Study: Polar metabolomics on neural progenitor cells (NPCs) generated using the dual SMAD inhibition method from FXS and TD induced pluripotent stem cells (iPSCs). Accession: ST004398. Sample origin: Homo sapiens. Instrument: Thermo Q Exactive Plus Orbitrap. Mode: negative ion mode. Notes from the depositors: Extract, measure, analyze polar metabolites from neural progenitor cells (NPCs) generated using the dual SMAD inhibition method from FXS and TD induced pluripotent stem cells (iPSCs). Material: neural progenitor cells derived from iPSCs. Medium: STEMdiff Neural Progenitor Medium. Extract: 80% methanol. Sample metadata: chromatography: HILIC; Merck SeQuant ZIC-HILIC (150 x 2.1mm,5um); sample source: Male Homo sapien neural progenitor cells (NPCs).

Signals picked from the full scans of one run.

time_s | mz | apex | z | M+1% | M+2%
494 | 204.089 | 4.3e5 | - | - | -
494 | 104.024 | 3.8e5 | - | - | -
494 | 241.084 | 3.6e5 | - | - | -
494 | 229.084 | 3.4e5 | - | - | -
494 | 223.074 | 3.0e5 | - | - | -
494 | 192.066 | 2.8e5 | - | - | -
494 | 787.118 | 2.8e5 | - | - | -
494 | 251.105 | 2.6e5 | - | - | -
494 | 830.153 | 2.5e5 | - | - | -
494 | 99.055 | 2.5e5 | - | - | -
494 | 218.104 | 2.4e5 | - | - | -
494 | 246.100 | 2.3e5 | - | - | -
494 | 271.095 | 2.2e5 | - | - | -
494 | 220.084 | 1.9e5 | - | - | -
494 | 126.055 | 1.9e5 | - | - | -
494 | 282.111 | 1.9e5 | - | - | -
494 | 255.009 | 1.9e5 | - | - | -
494 | 187.098 | 1.8e5 | - | - | -
494 | 275.089 | 1.8e5 | - | - | -
494 | 278.116 | 1.8e5 | - | - | -
494 | 231.088 | 1.7e5 | - | - | -
494 | 222.078 | 1.7e5 | - | - | -
494 | 103.039 | 1.7e5 | - | - | -
494 | 238.085 | 1.6e5 | - | - | -
494 | 249.022 | 1.6e5 | - | - | -
494 | 294.111 | 1.6e5 | - | - | -
494 | 259.095 | 1.5e5 | - | - | -
494 | 101.034 | 1.4e5 | - | - | -
494 | 374.041 | 1.4e5 | - | - | -
494 | 233.068 | 1.3e5 | - | - | -
494 | 265.121 | 1.3e5 | - | - | -
494 | 228.100 | 1.2e5 | - | - | -
494 | 356.150 | 1.2e5 | - | - | -
494 | 168.014 | 1.2e5 | - | - | -
495 | 356.976 | 6.2e5 | - | - | -
495 | 271.004 | 3.3e5 | - | - | -
495 | 357.027 | 1.7e5 | - | - | -
495 | 371.083 | 1.3e5 | - | - | -
496 | 278.999 | 8.1e5 | - | - | -
496 | 379.069 | 5.8e5 | - | - | -
496 | 110.043 | 4.4e5 | - | - | -
496 | 174.949 | 3.4e5 | - | - | -
496 | 201.020 | 2.2e5 | - | - | -
496 | 176.155 | 1.8e5 | - | - | -
496 | 355.980 | 1.6e5 | - | - | -
496 | 378.073 | 1.5e5 | - | - | -
496 | 145.914 | 1.4e5 | - | - | -
496 | 292.059 | 8.0e5 | 1 | 7 | -
496 | 343.076 | 2.4e5 | 1 | 12 | -
497 | 99.044 | 6.2e5 | - | - | -
497 | 459.170 | 3.2e5 | 1 | 29 | 11
497 | 444.115 | 2.5e5 | 1 | 12 | -
497 | 98.965 | 2.3e5 | - | - | -
497 | 145.013 | 1.7e5 | - | - | -
497 | 249.055 | 1.5e5 | - | - | -
497 | 164.071 | 1.5e5 | - | - | -
497 | 322.022 | 1.1e5 | - | - | -
497 | 466.124 | 4.4e5 | 1 | 17 | -
497 | 481.165 | 2.4e5 | 1 | 17 | -
497 | 450.129 | 1.7e5 | 1 | 14 | -
497 | 329.087 | 1.5e5 | - | - | -
499 | 487.179 | 5.8e5 | 1 | 25 | -
499 | 299.025 | 2.8e5 | - | - | -
499 | 337.078 | 2.4e5 | - | - | -
499 | 305.063 | 1.9e5 | - | - | -
499 | 376.102 | 1.4e5 | - | - | -
499 | 323.073 | 1.4e5 | - | - | -
499 | 262.048 | 1.3e5 | - | - | -
500 | 299.097 | 7.8e5 | 1 | 9 | -
500 | 341.109 | 4.2e5 | 1 | 14 | -
500 | 473.163 | 1.3e5 | - | - | -
501 | 107.036 | 2.3e5 | - | - | -
501 | 364.089 | 2.1e5 | 1 | 15 | -
501 | 353.073 | 1.7e5 | - | - | -
501 | 117.054 | 1.5e5 | - | - | -
501 | 189.053 | 1.2e5 | - | - | -
502 | 377.002 | 2.4e5 | 1 | 17 | -
502 | 496.110 | 2.2e5 | 1 | 18 | -
502 | 453.074 | 1.3e5 | - | - | -
502 | 459.061 | 1.2e5 | - | - | -
503 | 144.066 | 8.7e5 | - | - | -
503 | 431.091 | 8.0e5 | 1 | 17 | 9
503 | 170.045 | 6.3e5 | - | - | -
503 | 172.957 | 2.3e5 | - | - | -
503 | 342.997 | 1.9e5 | - | - | -
503 | 265.019 | 7.3e5 | - | - | -
503 | 302.100 | 2.6e5 | 1 | 13 | -
503 | 344.032 | 2.2e5 | - | - | -
503 | 474.115 | 2.0e5 | 1 | 22 | -
503 | 471.106 | 2.0e5 | 1 | 16 | -
503 | 412.032 | 1.7e5 | - | - | -
504 | 203.093 | 2.9e5 | - | - | -
504 | 74.992 | 1.9e5 | - | - | -
504 | 182.963 | 1.8e5 | - | - | -
504 | 264.023 | 1.6e5 | - | - | -
504 | 219.088 | 1.5e5 | - | - | -
504 | 679.107 | 1.3e5 | - | - | -
506 | 90.970 | 2.0e5 | - | - | -
506 | 172.070 | 1.4e5 | - | - | -
506 | 144.019 | 1.2e5 | - | - | -
506 | 108.032 | 1.1e5 | - | - | -
506 | 324.093 | 1.7e5 | - | - | -
506 | 350.041 | 1.2e5 | - | - | -
507 | 103.998 | 2.1e5 | - | - | -
507 | 391.095 | 2.0e5 | - | - | -
507 | 102.018 | 1.9e5 | - | - | -
507 | 182.046 | 1.4e5 | - | - | -
507 | 488.028 | 4.6e5 | 1 | 18 | -
507 | 306.038 | 1.8e5 | - | - | -
507 | 487.032 | 1.2e5 | - | - | -
508 | 306.027 | 2.8e5 | - | - | -
508 | 143.045 | 2.5e5 | - | - | -
508 | 306.111 | 2.1e5 | - | - | -
508 | 306.121 | 1.7e5 | - | - | -
508 | 328.047 | 1.7e5 | - | - | -
508 | 220.084 | 1.6e5 | - | - | -
508 | 310.077 | 1.4e5 | - | - | -
508 | 197.057 | 1.4e5 | - | - | -
508 | 177.033 | 1.3e5 | - | - | -
508 | 141.029 | 1.2e5 | - | - | -
509 | 262.076 | 2.2e5 | - | - | -
509 | 305.903 | 1.9e5 | - | - | -
510 | 338.067 | 1.0e6 | - | - | -
510 | 76.519 | 4.3e5 | - | - | -
510 | 117.019 | 3.8e5 | - | - | -
510 | 243.062 | 3.5e5 | 1 | 22 | -
510 | 218.104 | 2.0e5 | - | - | -
510 | 228.099 | 1.9e5 | - | - | -
510 | 148.062 | 1.7e5 | - | - | -
510 | 210.088 | 1.7e5 | - | - | -
510 | 197.082 | 1.6e5 | - | - | -
510 | 153.030 | 1.5e5 | - | - | -
510 | 151.070 | 1.5e5 | - | - | -
510 | 135.970 | 1.2e5 | - | - | -
510 | 657.125 | 4.8e5 | - | - | -
510 | 254.078 | 3.8e5 | - | - | -
510 | 651.114 | 2.5e5 | 1 | 29 | -
510 | 354.061 | 2.4e5 | - | - | -
510 | 632.269 | 1.4e5 | - | - | -
510 | 498.104 | 1.2e5 | - | - | -
511 | 104.034 | 9.4e5 | - | - | -
511 | 193.035 | 2.6e5 | - | - | -
511 | 305.045 | 2.1e5 | - | - | -
511 | 215.093 | 2.1e5 | - | - | -
511 | 149.054 | 2.0e5 | - | - | -
511 | 153.066 | 1.9e5 | - | - | -
511 | 217.073 | 1.9e5 | - | - | -
511 | 179.045 | 1.7e5 | - | - | -
511 | 303.487 | 1.6e5 | - | - | -
511 | 160.006 | 1.5e5 | - | - | -
511 | 659.112 | 1.2e5 | - | - | -
511 | 404.054 | 1.2e5 | - | - | -
511 | 92.013 | 1.2e5 | - | - | -
512 | 288.066 | 8.4e5 | 1 | 13 | -
512 | 304.061 | 4.6e5 | - | - | -
512 | 410.050 | 3.2e5 | - | - | -
512 | 308.700 | 1.5e5 | - | - | -
512 | 544.176 | 1.3e5 | - | - | -
512 | 345.087 | 1.2e5 | - | - | -
513 | 361.119 | 1.9e5 | - | - | -
513 | 308.694 | 1.8e5 | - | - | -
513 | 122.071 | 1.5e5 | - | - | -
513 | 164.071 | 1.4e5 | - | - | -
513 | 295.094 | 1.3e5 | - | - | -
513 | 459.086 | 3.2e5 | - | - | -
514 | 382.100 | 3.3e5 | 1 | 21 | -
514 | 264.109 | 2.7e5 | - | - | -
514 | 250.019 | 1.4e5 | - | - | -
514 | 322.071 | 1.3e5 | - | - | -
514 | 378.098 | 1.5e5 | - | - | -
514 | 327.997 | 1.2e5 | - | - | -
515 | 200.056 | 8.6e5 | - | - | -
515 | 475.099 | 2.7e5 | 1 | 30 | -
515 | 497.095 | 2.2e5 | - | - | -
515 | 157.086 | 2.2e5 | - | - | -
515 | 84.019 | 1.9e5 | - | - | -
515 | 153.997 | 1.7e5 | - | - | -
515 | 126.018 | 1.7e5 | - | - | -
515 | 250.093 | 1.6e5 | - | - | -
516 | 521.133 | 1.0e6 | 1 | 18 | 3
516 | 543.115 | 2.1e5 | - | - | -
516 | 331.055 | 1.6e5 | - | - | -
516 | 263.035 | 1.4e5 | - | - | -
516 | 488.162 | 1.3e5 | - | - | -
516 | 337.051 | 1.2e5 | - | - | -
517 | 147.042 | 8.5e5 | - | - | -
517 | 120.019 | 7.8e5 | - | - | -
517 | 132.029 | 7.6e5 | - | - | -
517 | 117.019 | 6.9e5 | - | - | -
517 | 138.066 | 6.8e5 | - | - | -
517 | 218.067 | 6.7e5 | - | - | -
517 | 96.055 | 6.2e5 | - | - | -
517 | 94.028 | 5.8e5 | - | - | -
517 | 89.013 | 4.9e5 | - | - | -
517 | 174.060 | 3.6e5 | - | - | -
517 | 186.025 | 2.9e5 | - | - | -
517 | 174.022 | 2.8e5 | - | - | -
517 | 72.008 | 2.7e5 | - | - | -
517 | 489.143 | 2.7e5 | 1 | 23 | -
517 | 199.073 | 2.5e5 | - | - | -
